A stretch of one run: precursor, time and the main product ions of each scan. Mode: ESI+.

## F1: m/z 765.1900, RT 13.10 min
m/z: 99.080 Int.: 80
m/z: 117.091 Int.: 71
m/z: 157.121 Int.: 69
m/z: 175.133 Int.: 100
m/z: 215.140 Int.: 43
m/z: 233.174 Int.: 100
m/z: 389.249 Int.: 90
m/z: 409.266 Int.: 47
m/z: 447.293 Int.: 85
m/z: 467.308 Int.: 46
m/z: 467.810 Int.: 49
m/z: 496.836 Int.: 43
m/z: 505.329 Int.: 43
m/z: 525.857 Int.: 45
m/z: 563.383 Int.: 45
m/z: 621.413 Int.: 58
m/z: 679.458 Int.: 74
m/z: 737.498 Int.: 93
m/z: 761.566 Int.: 43
m/z: 762.564 Int.: 44
m/z: 763.577 Int.: 91
m/z: 765.191 Int.: 88

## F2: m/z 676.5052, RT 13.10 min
m/z: 115.076 Int.: 2
m/z: 117.091 Int.: 5
m/z: 135.116 Int.: 3
m/z: 147.117 Int.: 2
m/z: 157.119 Int.: 3
m/z: 163.080 Int.: 2
m/z: 196.148 Int.: 2
m/z: 226.949 Int.: 3
m/z: 233.178 Int.: 7
m/z: 281.244 Int.: 3
m/z: 298.220 Int.: 2
m/z: 310.278 Int.: 2
m/z: 337.101 Int.: 42
m/z: 338.108 Int.: 6
m/z: 360.144 Int.: 2
m/z: 365.134 Int.: 100
m/z: 365.219 Int.: 2
m/z: 366.093 Int.: 2
m/z: 366.136 Int.: 13
m/z: 389.250 Int.: 3
m/z: 447.300 Int.: 3
m/z: 487.342 Int.: 2

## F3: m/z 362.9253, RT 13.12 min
m/z: 77.042 Int.: 8
m/z: 90.972 Int.: 6
m/z: 95.059 Int.: 6
m/z: 105.034 Int.: 100
m/z: 107.040 Int.: 8
m/z: 118.045 Int.: 6
m/z: 124.091 Int.: 7
m/z: 156.045 Int.: 5
m/z: 163.045 Int.: 5
m/z: 163.075 Int.: 26
m/z: 163.102 Int.: 6
m/z: 164.078 Int.: 10
m/z: 175.011 Int.: 5
m/z: 215.141 Int.: 5
m/z: 236.119 Int.: 4
m/z: 243.104 Int.: 8
m/z: 276.143 Int.: 6
m/z: 307.152 Int.: 4
m/z: 321.195 Int.: 5
m/z: 361.148 Int.: 5

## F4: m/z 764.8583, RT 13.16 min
m/z: 99.081 Int.: 18
m/z: 117.090 Int.: 19
m/z: 157.120 Int.: 33
m/z: 175.131 Int.: 47
m/z: 206.144 Int.: 18
m/z: 226.949 Int.: 23
m/z: 233.172 Int.: 51
m/z: 244.167 Int.: 19
m/z: 273.180 Int.: 20
m/z: 389.249 Int.: 24
m/z: 438.292 Int.: 48
m/z: 447.287 Int.: 38
m/z: 467.302 Int.: 38
m/z: 496.330 Int.: 29
m/z: 505.331 Int.: 45
m/z: 563.374 Int.: 25
m/z: 621.410 Int.: 38
m/z: 679.461 Int.: 24
m/z: 680.460 Int.: 21
m/z: 737.496 Int.: 35
m/z: 738.491 Int.: 25
m/z: 764.861 Int.: 100

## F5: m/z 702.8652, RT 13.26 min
m/z: 71.906 Int.: 7
m/z: 97.066 Int.: 7
m/z: 155.007 Int.: 6
m/z: 158.963 Int.: 9
m/z: 184.071 Int.: 98
m/z: 185.083 Int.: 6
m/z: 226.910 Int.: 7
m/z: 226.951 Int.: 100
m/z: 227.167 Int.: 6
m/z: 294.933 Int.: 10
m/z: 327.198 Int.: 7
m/z: 337.266 Int.: 11
m/z: 339.291 Int.: 13
m/z: 362.203 Int.: 8
m/z: 362.923 Int.: 33
m/z: 365.135 Int.: 25
m/z: 365.263 Int.: 9
m/z: 405.367 Int.: 6
m/z: 430.920 Int.: 10
m/z: 445.281 Int.: 7
m/z: 538.484 Int.: 6
m/z: 640.767 Int.: 8

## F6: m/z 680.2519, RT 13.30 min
m/z: 337.102 Int.: 48
m/z: 338.109 Int.: 5
m/z: 365.134 Int.: 100
m/z: 366.138 Int.: 18
m/z: 367.142 Int.: 7

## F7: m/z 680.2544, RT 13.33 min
m/z: 173.120 Int.: 2
m/z: 337.104 Int.: 48
m/z: 337.152 Int.: 2
m/z: 338.110 Int.: 12
m/z: 339.112 Int.: 5
m/z: 365.134 Int.: 100
m/z: 366.139 Int.: 21
m/z: 367.142 Int.: 4

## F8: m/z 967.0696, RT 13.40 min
m/z: 125.035 Int.: 6
m/z: 176.122 Int.: 6
m/z: 265.872 Int.: 5
m/z: 350.883 Int.: 7
m/z: 363.199 Int.: 6
m/z: 372.736 Int.: 5
m/z: 405.228 Int.: 5
m/z: 444.275 Int.: 6
m/z: 496.210 Int.: 5
m/z: 497.545 Int.: 7
m/z: 510.956 Int.: 6
m/z: 560.474 Int.: 7
m/z: 577.521 Int.: 6
m/z: 615.828 Int.: 7
m/z: 752.726 Int.: 5
m/z: 763.657 Int.: 5
m/z: 853.783 Int.: 6
m/z: 857.785 Int.: 5
m/z: 858.686 Int.: 6
m/z: 922.013 Int.: 100
m/z: 922.078 Int.: 13
m/z: 923.016 Int.: 23

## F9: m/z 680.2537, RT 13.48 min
m/z: 214.912 Int.: 6
m/z: 232.926 Int.: 7
m/z: 277.981 Int.: 4
m/z: 313.204 Int.: 4
m/z: 336.932 Int.: 4
m/z: 337.103 Int.: 48
m/z: 337.144 Int.: 5
m/z: 338.045 Int.: 3
m/z: 338.104 Int.: 13
m/z: 339.106 Int.: 7
m/z: 362.892 Int.: 5
m/z: 365.134 Int.: 100
m/z: 366.138 Int.: 21
m/z: 386.862 Int.: 4
m/z: 419.836 Int.: 4
m/z: 436.515 Int.: 5
m/z: 439.987 Int.: 3
m/z: 452.840 Int.: 4
m/z: 500.810 Int.: 4
m/z: 530.775 Int.: 5
m/z: 560.918 Int.: 4
m/z: 603.702 Int.: 5

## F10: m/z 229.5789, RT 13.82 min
m/z: 77.032 Int.: 9
m/z: 97.066 Int.: 9
m/z: 105.033 Int.: 100
m/z: 106.037 Int.: 12
m/z: 109.063 Int.: 8
m/z: 113.962 Int.: 10
m/z: 128.964 Int.: 9
m/z: 134.975 Int.: 10
m/z: 139.004 Int.: 7
m/z: 143.918 Int.: 9
m/z: 145.016 Int.: 10
m/z: 149.058 Int.: 16
m/z: 149.082 Int.: 15
m/z: 150.060 Int.: 10
m/z: 157.090 Int.: 8
m/z: 159.006 Int.: 9
m/z: 191.918 Int.: 12
m/z: 196.976 Int.: 7
m/z: 199.046 Int.: 7
m/z: 213.074 Int.: 8
m/z: 215.018 Int.: 14
m/z: 218.873 Int.: 8

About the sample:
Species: Homo sapiens
MS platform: maXis
Study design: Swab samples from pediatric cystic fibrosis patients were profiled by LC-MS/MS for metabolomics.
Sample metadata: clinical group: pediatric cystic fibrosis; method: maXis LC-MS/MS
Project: Pediatric CF samples
